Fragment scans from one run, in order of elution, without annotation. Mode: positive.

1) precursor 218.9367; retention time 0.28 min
m/z | INTENSITY
172.9525 | 0.14
200.9261 | 1.00
205.0131 | 0.11

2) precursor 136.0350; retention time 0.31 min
m/z | INTENSITY
54.9474 | 0.01
62.9295 | 0.10
70.9423 | 0.07
72.9375 | 0.11
76.9333 | 0.07
78.9974 | 0.01
84.9600 | 0.10
88.9525 | 0.02
90.9477 | 0.15
94.9437 | 0.02
97.0078 | 0.11
99.0034 | 0.14
102.9484 | 0.01
103.9555 | 0.01
104.0087 | 0.02
104.9634 | 0.11
111.0232 | 0.03
111.9688 | 0.03
113.0189 | 0.35
117.9596 | 0.08
120.0235 | 0.02
121.9664 | 0.26
122.0194 | 1.00
122.9743 | 0.05
136.0350 | 0.24

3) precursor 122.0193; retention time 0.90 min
m/z | INTENSITY
56.9653 | 0.01
60.9870 | 0.02
62.9295 | 0.08
78.9973 | 0.04
79.0182 | 0.03
79.0545 | 0.01
84.9600 | 0.03
88.0234 | 0.01
97.0078 | 0.25
98.9413 | 0.01
99.0034 | 0.05
100.0242 | 0.02
103.9554 | 0.01
104.0089 | 0.02
105.0336 | 0.01
116.9664 | 0.02
118.0354 | 0.01
120.0240 | 0.01
122.0194 | 1.00

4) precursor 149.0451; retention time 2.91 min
m/z | INTENSITY
54.9080 | 0.06
71.9295 | 0.24
72.9374 | 0.25
89.9400 | 0.64
90.9034 | 0.42
91.0576 | 0.14
97.0075 | 0.22
99.0032 | 0.09
107.9503 | 0.73
121.0285 | 0.11
122.0192 | 0.27
125.9613 | 0.89
130.0290 | 0.11
130.9664 | 1.00
131.9300 | 0.12
149.0448 | 0.39

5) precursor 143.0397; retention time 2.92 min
m/z | INTENSITY
60.9581 | 0.02
60.9869 | 0.03
72.9372 | 0.02
78.9972 | 0.07
79.0180 | 0.02
84.9598 | 0.17
97.0077 | 0.25
102.0130 | 0.09
102.9702 | 0.04
118.9682 | 0.02
120.0236 | 1.00
120.9649 | 0.01
120.9807 | 0.01
121.0270 | 0.01
143.0393 | 0.02

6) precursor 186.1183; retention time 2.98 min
m/z | INTENSITY
84.9598 | 0.51
88.0215 | 0.57
122.9643 | 0.15
157.8799 | 0.13
163.1149 | 0.18
177.9702 | 0.13
186.1178 | 1.00

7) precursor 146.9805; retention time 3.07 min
m/z | INTENSITY
55.9351 | 0.02
64.9276 | 0.20
64.9553 | 0.01
72.9376 | 0.02
88.9322 | 0.01
88.9689 | 0.04
97.0078 | 0.10
105.9542 | 0.08
105.9634 | 0.02
120.0238 | 0.01
121.9668 | 0.02
122.0194 | 0.08
122.9701 | 0.01
123.0234 | 0.04
123.9645 | 1.00
124.0150 | 0.30
124.9689 | 0.01
128.9511 | 0.10
130.0078 | 0.01
130.0293 | 0.06
142.0258 | 0.04
146.9810 | 0.04

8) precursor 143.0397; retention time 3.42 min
m/z | INTENSITY
60.9582 | 0.03
60.9869 | 0.03
70.0128 | 0.02
72.9376 | 0.01
78.9973 | 0.06
79.0181 | 0.12
84.9598 | 0.14
88.0233 | 0.07
97.0077 | 0.25
102.0131 | 0.09
102.9705 | 0.02
118.9676 | 0.02
120.0237 | 1.00
120.9653 | 0.02
121.0272 | 0.01
143.0399 | 0.02

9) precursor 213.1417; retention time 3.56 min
m/z | INTENSITY
63.9486 | 0.02
65.8816 | 0.02
84.9600 | 0.03
88.0758 | 0.04
90.9033 | 0.11
112.0790 | 0.02
128.1332 | 0.02
129.0478 | 0.10
131.9299 | 0.55
131.9743 | 0.15
141.0000 | 0.02
145.0427 | 0.12
148.9686 | 0.04
149.9405 | 1.00
149.9853 | 0.04
154.9899 | 0.03
167.9515 | 0.03
172.9559 | 0.09
173.0007 | 0.19
193.8797 | 0.03
195.1306 | 0.03
211.0291 | 0.02
213.1420 | 0.29

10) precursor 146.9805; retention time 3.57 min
m/z | INTENSITY
64.9276 | 0.19
97.0076 | 0.06
105.9538 | 0.08
105.9624 | 0.01
121.9656 | 0.01
122.0194 | 0.07
123.0226 | 0.03
123.9645 | 1.00
124.0151 | 0.28
128.9509 | 0.05
130.0288 | 0.04
142.0256 | 0.04
146.9806 | 0.04

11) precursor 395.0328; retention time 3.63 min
m/z | INTENSITY
85.9954 | 0.07
109.8777 | 0.06
146.9162 | 0.06
188.1149 | 0.06
355.0453 | 0.08
367.0387 | 1.00
370.0249 | 0.12
385.0482 | 0.92

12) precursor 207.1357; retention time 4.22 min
m/z | INTENSITY
84.9598 | 1.00
102.9703 | 0.15
115.9639 | 0.03
120.9805 | 0.04
125.9863 | 0.16
143.9969 | 0.23
149.0594 | 0.03
162.0081 | 0.01
184.9691 | 0.01
207.1356 | 0.03

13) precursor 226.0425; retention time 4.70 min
m/z | INTENSITY
84.9599 | 0.47
162.0070 | 0.21
226.0428 | 1.00

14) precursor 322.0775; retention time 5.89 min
m/z | INTENSITY
91.0572 | 0.01
266.9993 | 0.03
281.0503 | 0.12
282.0516 | 0.02
283.0303 | 0.14
284.0302 | 0.02
299.0612 | 1.00
300.0618 | 0.15

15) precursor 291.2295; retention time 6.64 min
m/z | INTENSITY
104.9907 | 0.04
107.0772 | 0.05
136.8886 | 0.04
159.0646 | 0.05
226.9237 | 0.11
269.0564 | 0.12
291.2286 | 1.00

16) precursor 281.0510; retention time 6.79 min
m/z | INTENSITY
91.0574 | 0.26
111.9960 | 0.31
166.8049 | 0.31
242.9702 | 0.27
266.9982 | 0.34
275.7698 | 0.26
281.0504 | 1.00

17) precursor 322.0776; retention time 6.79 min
m/z | INTENSITY
91.0571 | 0.01
266.9982 | 0.04
281.0511 | 0.11
283.0305 | 0.13
299.0615 | 1.00
300.0624 | 0.16

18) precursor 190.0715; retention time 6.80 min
m/z | INTENSITY
65.0390 | 0.01
105.9629 | 0.08
121.0282 | 0.06
148.0872 | 0.02
149.0235 | 1.00
149.0441 | 0.23
149.9525 | 0.02
150.0270 | 0.06
151.0242 | 0.08
167.0556 | 0.69
168.0559 | 0.02
169.0348 | 0.28

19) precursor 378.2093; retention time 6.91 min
m/z | INTENSITY
62.9463 | 0.04
189.8864 | 0.04
333.1501 | 0.05
335.1671 | 0.37
337.1824 | 1.00
338.1855 | 0.21
355.1932 | 0.33

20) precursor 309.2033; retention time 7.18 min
m/z | INTENSITY
69.9720 | 0.06
217.8247 | 0.05
244.9812 | 0.29
262.9930 | 0.07
292.1742 | 0.05
309.2034 | 1.00

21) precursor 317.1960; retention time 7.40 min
m/z | INTENSITY
71.8936 | 0.03
86.0051 | 0.04
155.0194 | 0.07
167.0196 | 0.14
169.0350 | 0.08
171.0146 | 0.27
174.8890 | 0.04
185.0295 | 1.00
221.1030 | 0.06
270.8598 | 0.04
317.1961 | 0.69

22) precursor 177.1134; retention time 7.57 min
m/z | INTENSITY
54.9473 | 0.08
70.9421 | 0.56
88.0214 | 0.16
88.9524 | 0.36
94.0412 | 0.09
111.9683 | 0.58
119.0490 | 0.12
129.9790 | 0.41
149.0449 | 0.38
153.9371 | 0.14
153.9811 | 0.17
154.9744 | 0.69
167.0558 | 0.87
169.0347 | 0.17
177.1140 | 1.00

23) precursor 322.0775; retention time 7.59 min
m/z | INTENSITY
91.0574 | 0.01
266.9991 | 0.04
281.0506 | 0.14
282.0500 | 0.01
283.0300 | 0.14
284.0324 | 0.01
299.0612 | 1.00
300.0622 | 0.14

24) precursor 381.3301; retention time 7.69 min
m/z | INTENSITY
61.9454 | 0.03
111.0269 | 0.04
124.1245 | 0.04
129.0476 | 0.15
145.0427 | 0.21
173.9349 | 0.03
230.1390 | 0.03
279.7174 | 0.03
297.8150 | 0.04
363.3209 | 0.06
381.3298 | 1.00

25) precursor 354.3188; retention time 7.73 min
m/z | INTENSITY
61.0110 | 0.21
67.8830 | 0.05
71.0860 | 0.10
73.0470 | 0.37
75.0266 | 0.25
77.0056 | 0.10
78.0762 | 0.05
79.0213 | 0.25
87.9509 | 0.05
91.0573 | 1.00
93.0365 | 0.39
95.0158 | 0.61
99.0623 | 0.06
103.0578 | 0.06
117.0731 | 0.38
131.0890 | 0.25
147.0841 | 0.10
218.8702 | 0.10
230.8722 | 0.06
268.9798 | 0.12
285.0093 | 0.48
303.0204 | 0.08
308.9008 | 0.10
313.2930 | 0.23
331.3040 | 0.08

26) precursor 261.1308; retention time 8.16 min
m/z | INTENSITY
58.0658 | 0.13
63.8869 | 0.06
86.9789 | 0.06
90.8697 | 0.06
116.0519 | 0.06
202.0966 | 0.06
261.1320 | 1.00

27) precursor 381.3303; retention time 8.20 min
m/z | INTENSITY
50.9575 | 0.02
62.0335 | 0.02
129.0478 | 0.23
141.9258 | 0.02
145.0430 | 0.30
156.0227 | 0.02
212.7716 | 0.03
310.8670 | 0.03
363.3198 | 0.03
381.3298 | 1.00

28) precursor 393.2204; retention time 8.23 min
m/z | INTENSITY
51.0121 | 0.02
93.0842 | 0.03
307.1350 | 0.16
307.7252 | 0.04
309.1506 | 0.35
311.1665 | 0.22
327.1623 | 0.14
329.1768 | 1.00
330.1803 | 0.08
347.1889 | 0.31
352.1915 | 0.04

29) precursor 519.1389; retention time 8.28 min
m/z | INTENSITY
73.0473 | 0.06
75.0484 | 0.05
91.0574 | 0.24
149.0450 | 0.12
167.0552 | 0.50
239.0951 | 0.08
281.0515 | 0.11
283.0302 | 0.09
299.0617 | 1.00
344.9781 | 0.24
415.0350 | 0.08
469.6502 | 0.07

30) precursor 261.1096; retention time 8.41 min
m/z | INTENSITY
61.0146 | 0.21
108.0222 | 0.26
150.1282 | 0.27
261.1084 | 1.00

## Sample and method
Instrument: Q Exactive
Run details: run type: blank; method: C18 reversed-phase UHPLC, Q Exactive, LC-MS/MS
Dataset: ONR - Primary - Standards
Tags: metabolomics, ONR, SEED, Standards
